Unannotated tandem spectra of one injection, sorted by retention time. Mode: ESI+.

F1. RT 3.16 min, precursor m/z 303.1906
strong (>30%): 303.1912
medium (5-30%): 85.0369 257.1534 196.1353 125.0952 173.1216
weak (<5%): 239.1389 301.1371 116.0689 107.0467 137.0621 151.0746 277.0430 97.0976 273.1552 88.0714 251.1498 187.1431 256.1136 192.0402 280.7073 173.0957

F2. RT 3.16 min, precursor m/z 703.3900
strong (>30%): 703.3845
medium (5-30%): 213.1273 701.3907 231.1173 149.0937 120.0767 400.1841 242.1112 700.3637
weak (<5%): 276.1331 625.3180 492.6932 136.0762 373.2066 360.1561 152.1099 317.1931 269.0687 340.2821 347.1270 495.7849 701.1736

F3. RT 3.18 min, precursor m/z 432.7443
strong (>30%): 120.0791 430.2340 86.0941 116.0685 159.0901 301.1333 432.7386 136.0753
medium (5-30%): 129.1009 130.0617 431.1940 173.1247 147.1190 412.2204 430.3165 142.0606 188.0747 138.0559 287.2010 371.1639 288.0534 416.2415

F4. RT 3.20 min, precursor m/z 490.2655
strong (>30%): 116.0676 145.0592 120.0773 229.1521 200.1357 378.1766 375.1869 129.1025
medium (5-30%): 301.2118 488.2459 488.2781 436.2798 120.0607 487.2321 374.1964 350.1860 175.0844 202.1228 487.2745 229.0946 370.2438 322.1218

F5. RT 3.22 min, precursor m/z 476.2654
strong (>30%): 130.0484 229.1542 476.2647
medium (5-30%): 84.0412 86.0934 131.0536 215.1364 230.1609 474.2420 474.2776 120.0807 473.2446 391.2072 184.1256 136.0741 375.0947 116.0691 211.1485 223.1586 88.0368 110.0680 373.0869

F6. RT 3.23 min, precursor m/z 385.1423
strong (>30%): 303.1701 180.0999
medium (5-30%): 304.1719 116.0705 383.2057 124.0735 245.1289
weak (<5%): 126.0524

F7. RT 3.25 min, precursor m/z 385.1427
strong (>30%): 303.1705 180.1014 116.0690
medium (5-30%): 304.1748 273.1226 245.1272 126.0526 120.0805 383.2035
weak (<5%): 98.0576 260.0547 124.0724 181.1047 229.1510

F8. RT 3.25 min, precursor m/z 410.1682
strong (>30%): 410.1706
medium (5-30%): 166.0473 326.1575 215.1408 313.1210 267.1127 327.1558 86.0929 408.2740 279.1139 295.0994 408.2479 136.0788 167.1035 263.1362
weak (<5%): 120.0784 325.1472 161.0995 303.1263 195.1103 182.0862 364.1158

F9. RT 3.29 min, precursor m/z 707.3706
strong (>30%): 707.3689
medium (5-30%): 398.2012 415.2279 705.3778 303.1625 215.1371 426.2017 120.0748 705.4266 273.1193 181.1065 382.1664 705.2345 267.1102 330.1389 325.1519 704.3452 302.1492 213.1233 443.2114 410.1750 425.2231

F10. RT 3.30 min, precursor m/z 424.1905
strong (>30%): 180.1019 303.1702
medium (5-30%): 124.0735 86.0935 422.2549 304.1749 377.1374 181.1039 359.1260 138.0883 173.1279 422.1767
weak (<5%): 196.1316 299.1029

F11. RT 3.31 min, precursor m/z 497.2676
strong (>30%): 201.1226 497.2657 229.1159
medium (5-30%): 129.0996 494.2975 494.7869 86.0952 288.1197 132.0990 495.2859 200.1359 488.2537 183.1143 202.1275 270.1064 199.0719 130.0634 156.0970 143.0791 445.2052 478.3044 84.0768

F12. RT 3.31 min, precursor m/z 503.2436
strong (>30%): 503.2428 485.2277 86.0939
medium (5-30%): 307.1864 467.2172 289.1803 120.0808 296.2011 201.1213 314.2126 427.2929 244.0825 501.2916 243.0802 486.2385 229.1499 290.1867 136.0721 156.0817 389.2291 261.1212 207.1142

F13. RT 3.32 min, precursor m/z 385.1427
strong (>30%): 303.1707 180.1006
medium (5-30%): 304.1758 124.0741 116.0689 181.1038 273.1246 245.1273
weak (<5%): 305.1782

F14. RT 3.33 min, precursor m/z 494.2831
strong (>30%): 201.1210 494.2847 116.0715
medium (5-30%): 129.1003 159.0903 141.1000 492.2303 86.0924 197.1290 242.1472 279.1304 492.2928 120.0791 215.1378 488.7743 491.2794 376.1761 377.2210 169.0982 229.1162 288.1182 180.0972

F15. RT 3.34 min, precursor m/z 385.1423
strong (>30%): 303.1703 180.1011
medium (5-30%): 116.0695 304.1705 124.0745 181.1051 383.1998 120.0824 273.1333 366.2029
weak (<5%): 260.0571 289.1787

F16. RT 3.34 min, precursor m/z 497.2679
strong (>30%): 215.1370 201.1235 488.2608 213.1243 120.0773 494.2755 495.2466 495.2836 143.0810
medium (5-30%): 129.1003 494.2268 478.2991 199.0388 299.1301 86.0931 281.1395 173.1244 202.1243 205.0686 415.2035 150.0569 212.1084

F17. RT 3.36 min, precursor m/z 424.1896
strong (>30%): 303.1703 180.1003
medium (5-30%): 120.0815 422.2229 422.2602 124.0730 129.0662 422.1741 215.1371 327.1369 86.0931 226.1022 136.0730 193.1040 166.0857 295.1458 128.0703 247.1707 281.1277 211.1236 254.1477 189.1008

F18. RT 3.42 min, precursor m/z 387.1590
strong (>30%): 180.1020
medium (5-30%): 134.0936 305.1837 385.1772 385.2190 181.1016 195.1150 306.1843 223.1024 273.1181
weak (<5%): 86.0930 241.1086 369.1585 245.1290 282.1381

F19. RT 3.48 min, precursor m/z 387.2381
strong (>30%): 385.2182 387.2337 180.1028 245.1207 385.1693 273.1210 134.0977 86.0930
medium (5-30%): 89.0578 275.1627 316.1883 176.1499 352.2107 84.0759 220.1327 376.7503 120.0778 375.1937 214.1610 277.1564 288.1820 116.0687

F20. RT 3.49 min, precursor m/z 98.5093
strong (>30%): 96.0051 87.0008 77.9960 95.0290
medium (5-30%): 82.0079

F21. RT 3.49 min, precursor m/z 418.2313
strong (>30%): 418.2317
medium (5-30%): 400.2084 416.2393 86.0918 193.0998 294.1544 159.0905 286.1560 416.1556 148.0771 295.1596 205.1035 393.1478 322.8104 130.0607 173.1306 120.0779 393.0880 271.2371 184.1170 165.1007 386.2761

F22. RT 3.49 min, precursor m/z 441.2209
strong (>30%): 439.2903
medium (5-30%): 326.2100 229.1556 441.2198 183.1478 439.2256 294.1702 327.1895 279.1813 403.7192 321.1871 162.0893 235.1434 322.1837 311.1158 161.1314 290.1959 215.1304 368.2375 116.0681 189.0736 368.2185

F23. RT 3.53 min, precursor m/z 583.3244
strong (>30%): 583.3225
medium (5-30%): 282.1257 581.3488 268.1659 86.0952 213.0673 413.2220 581.3123 159.0941 407.2117 558.2436 522.2123 229.1574 283.1246 125.1275 185.0695 511.2467 244.0797 235.1053 581.1931 326.0732 469.2137

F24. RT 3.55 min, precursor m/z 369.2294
strong (>30%): 367.2097 198.1537
medium (5-30%): 253.1932 181.1196 144.0444 241.1462 211.1570 337.7020 320.2443 225.1262 258.1827 331.1928 164.0676 290.0185 322.1425 221.0777 314.7685 110.0698 183.1181 199.0868 166.0202 317.2072

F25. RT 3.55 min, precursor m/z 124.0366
strong (>30%): 124.0385
medium (5-30%): 84.9564 96.0438

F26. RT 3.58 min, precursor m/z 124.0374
strong (>30%): 124.0366
medium (5-30%): 113.9632
weak (<5%): 90.9436

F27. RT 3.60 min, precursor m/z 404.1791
strong (>30%): 229.1528 404.1783
medium (5-30%): 230.1561 202.1224 386.1617 273.1195 104.0513 402.2439 230.1147 289.1164 358.1807 146.0600 89.0573 261.1264 133.0847
weak (<5%): 202.0752 349.1960 402.1931 267.1530 174.0557 287.1429 341.2516

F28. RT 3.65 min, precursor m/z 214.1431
strong (>30%): 116.0692 214.1447
medium (5-30%): 193.0863 117.0692 81.0670 166.0789 145.0044 210.1008 162.0640 181.1221 183.1178 149.9603 180.0675 202.0859 127.0877 202.1245 110.1039 149.9366

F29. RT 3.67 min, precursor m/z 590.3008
strong (>30%): 213.1222
medium (5-30%): 120.0771 231.1123 203.1212 155.1182 588.3016 116.0667 214.1267 360.1904 136.0710 215.1333 217.1346 343.1625 408.2372 272.1443 587.3438 180.1002 404.1562 464.1571 181.0987
weak (<5%): 205.0975 579.7607

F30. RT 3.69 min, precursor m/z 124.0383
strong (>30%): 124.0376
medium (5-30%): 103.0123

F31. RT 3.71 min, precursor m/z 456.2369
strong (>30%): 116.0683 341.1758
medium (5-30%): 168.1391 454.1956 133.0304 326.2389 454.2454 263.1393 214.1052 120.0771 313.1805 216.1424 454.2794 453.2550 438.2845 86.0938 339.1559 150.0588 221.1178 231.1620 201.1313 130.0454

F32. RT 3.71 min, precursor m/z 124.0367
strong (>30%): 124.0378
medium (5-30%): 83.0561 99.9464 119.0271 84.0408
weak (<5%): 84.9580

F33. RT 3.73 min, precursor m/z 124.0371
strong (>30%): 124.0386
medium (5-30%): 97.0246 99.9437 84.9602 102.9435

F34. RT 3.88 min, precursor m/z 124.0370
strong (>30%): 124.0368
medium (5-30%): 113.9624
weak (<5%): 80.0431 113.0354 96.0400

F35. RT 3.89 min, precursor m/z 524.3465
strong (>30%): 524.3478 169.1324 312.1932
medium (5-30%): 409.2774 180.1017 197.1261 507.4963 498.4935 110.0635 116.0684 229.1569 376.1760 185.1646 522.2808 315.1864 129.1032 133.0601 183.1506 317.1392 225.0488 198.1295 90.0574

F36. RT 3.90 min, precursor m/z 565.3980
strong (>30%): 565.3960
medium (5-30%): 563.3726 175.1234 563.3059 158.0899 161.1302
weak (<5%): 562.3782 459.2044 159.0934 550.3311 562.3312 523.2311 541.2289 306.2253 208.1185 545.2566 562.2680 563.1536 273.1892 389.6841 214.1267 315.2110

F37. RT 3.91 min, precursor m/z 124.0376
strong (>30%): 124.0360
medium (5-30%): 119.0246 113.9584 90.9426

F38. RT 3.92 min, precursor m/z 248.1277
strong (>30%): 248.1298 116.0675
medium (5-30%): 202.1194 105.0666 105.0328 132.1176 228.1275 175.0752 227.1047 133.0638 141.0218 215.0599 117.0731 205.0487 242.1049 130.9990 171.0402 181.1142 125.0390 135.1205 203.0552 209.1451

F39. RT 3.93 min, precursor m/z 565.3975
strong (>30%): 565.3960
medium (5-30%): 563.3588 175.1169
weak (<5%): 116.0705 555.2668 563.2753 367.1599 484.3013 547.3761 158.0889 292.1420 213.1205 245.1607 203.1024 285.1296 143.1146 209.1320 229.1597 121.0852 199.1483 325.1168 358.2124

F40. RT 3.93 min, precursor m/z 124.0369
strong (>30%): 124.0379
medium (5-30%): 113.9613 99.9452
weak (<5%): 115.9578 90.9435

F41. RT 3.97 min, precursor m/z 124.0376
strong (>30%): 124.0378
medium (5-30%): 96.0443 113.9611

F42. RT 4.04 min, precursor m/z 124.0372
strong (>30%): 124.0376
medium (5-30%): 115.9642
weak (<5%): 100.9413 84.9571

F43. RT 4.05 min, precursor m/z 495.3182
strong (>30%): 213.1229 184.0724
medium (5-30%): 190.0907 214.1268 116.0696 184.1297 304.1591
weak (<5%): 191.0912 479.3121 312.1969 257.1879

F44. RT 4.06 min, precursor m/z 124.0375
strong (>30%): 124.0373
medium (5-30%): 123.0521 124.0862
weak (<5%): 123.0801

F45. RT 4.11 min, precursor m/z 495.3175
strong (>30%): 213.1230
medium (5-30%): 304.1559 184.0726 480.2821 215.1418 493.2812 214.1288 312.1884 116.0682 495.3107 126.0191
weak (<5%): 462.2709 492.2318 184.1332 283.2046 305.1664 354.1434 478.2988

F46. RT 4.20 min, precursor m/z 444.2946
strong (>30%): 444.2956
medium (5-30%): 427.2774 442.2881 155.1033 149.0942 442.1740 442.0916
weak (<5%): 101.0581 145.0985 123.0766 159.0873 442.2202 129.0700 85.0250 265.1799 389.2695 193.1073 223.1678 276.1584 412.1633 371.2768 206.0976

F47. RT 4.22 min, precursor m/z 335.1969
strong (>30%): 335.1967
medium (5-30%): 207.0734 305.2160 317.2046 289.2187 310.1494 151.1122 149.1273 130.9977 333.1746 289.1997 238.1380 269.2113 285.1281 305.6681 333.2675 156.1007 210.1376 135.1127 246.1951 325.1476 222.1185

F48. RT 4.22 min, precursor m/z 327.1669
strong (>30%): 327.1696
medium (5-30%): 202.0833 133.0628 169.1229 308.1909 325.2003 291.1925 95.0806 219.1436 253.1088 325.1706 312.0623 311.1491 110.0680 311.2211 216.0991 263.1188 124.0738 167.1113 194.1307 99.0697 224.1292

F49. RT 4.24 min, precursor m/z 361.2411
strong (>30%): 361.2400
medium (5-30%): 97.0991 323.1664 268.1866 277.0009 277.2165 147.1181 156.0963 206.1326 268.2164 331.9405 316.1670 330.0987 316.1878 188.1379 282.2198 135.1165 216.9051 297.1801 299.1249 350.2275 149.1329

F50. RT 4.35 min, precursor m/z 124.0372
strong (>30%): 124.0366
medium (5-30%): 105.0079 96.0760 90.9448 80.0463 98.9337
weak (<5%): 113.9594 84.9532

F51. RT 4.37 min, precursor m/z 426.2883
strong (>30%): 426.2859 297.1373
medium (5-30%): 279.1291 389.2743 371.2536 261.1144 315.1488 346.2577 133.0971 424.2774 370.2468 227.1456 353.2412 237.1206 147.1143 424.2031 298.1459 405.2154 116.0744 406.2283 387.2299 406.2712

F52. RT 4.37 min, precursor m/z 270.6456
strong (>30%): 223.1153 250.1335 153.0175 232.1212 249.1235
medium (5-30%): 214.1136 241.1264 152.0684 193.0339 196.0343 226.1147 248.1176 179.0649 262.1381 93.0693 260.1265 145.0572 203.0411 227.1337 133.0985 211.0593 236.1204

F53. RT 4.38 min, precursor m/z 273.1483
strong (>30%): 232.1229 271.1496 262.1412 214.1121 250.1306 241.1279 259.1435 153.0168 223.1161
medium (5-30%): 200.1156 271.1245 202.0888 263.0914 174.1923 143.0827 147.0430 195.0962 97.8987 178.0741 224.1216 222.2466 185.0999

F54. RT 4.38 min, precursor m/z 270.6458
strong (>30%): 223.1162 232.1218 250.1348 153.0174 261.8477
medium (5-30%): 199.1091 81.0680 126.0328 144.0488 171.0847 214.1190 244.1183 227.1027 258.1226 159.1149 215.1145 269.1151 125.0929 169.0727 186.0494 217.1104 233.1339

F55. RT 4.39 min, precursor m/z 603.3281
strong (>30%): 603.3331 371.2403 161.1052 144.0782 183.1493
medium (5-30%): 481.2524 211.1451 343.1013 274.1852 301.1188 443.2169 600.3139 424.2412 587.3076 287.1639 157.0927 315.1344 241.1155 402.6621 477.1748 205.0971 171.1486

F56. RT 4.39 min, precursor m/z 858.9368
strong (>30%): 432.2462
medium (5-30%): 433.2482 335.1936 454.2303 211.1460 415.1690 567.3052 369.2821 433.2054 324.2233 858.9390 237.1475 437.1621 496.2389 408.2230 287.1470 855.4860 849.2672 434.2525 417.1624 370.1954 419.2376

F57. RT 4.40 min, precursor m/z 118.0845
strong (>30%): 118.0835
medium (5-30%): 112.9775

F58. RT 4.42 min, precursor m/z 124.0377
strong (>30%): 124.0376
weak (<5%): 90.9241 113.9680

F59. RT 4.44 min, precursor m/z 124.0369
strong (>30%): 124.0372
medium (5-30%): 113.9601
weak (<5%): 96.0461 84.9563

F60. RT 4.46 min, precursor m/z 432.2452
strong (>30%): 432.2483
medium (5-30%): 335.1941 430.3134 229.1622 336.1962 317.1857 119.0819 161.1339 333.2155 213.1605 429.3186 430.2798
weak (<5%): 162.1081 326.1699 107.0843 289.1948 371.2209 318.2072 430.2149 179.0860 125.0605 169.0900

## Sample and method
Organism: Mus musculus
Instrument: maXis
Time: 11 months
Genotype: Iga knockout
Method: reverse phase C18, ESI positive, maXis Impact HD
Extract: ethanol-water (9:1)
Antibiotics: none
Treatment: high-fat diet
Material: feces
Health: NASH, HCC, no IgA
Strain: C57Bl/6
Project: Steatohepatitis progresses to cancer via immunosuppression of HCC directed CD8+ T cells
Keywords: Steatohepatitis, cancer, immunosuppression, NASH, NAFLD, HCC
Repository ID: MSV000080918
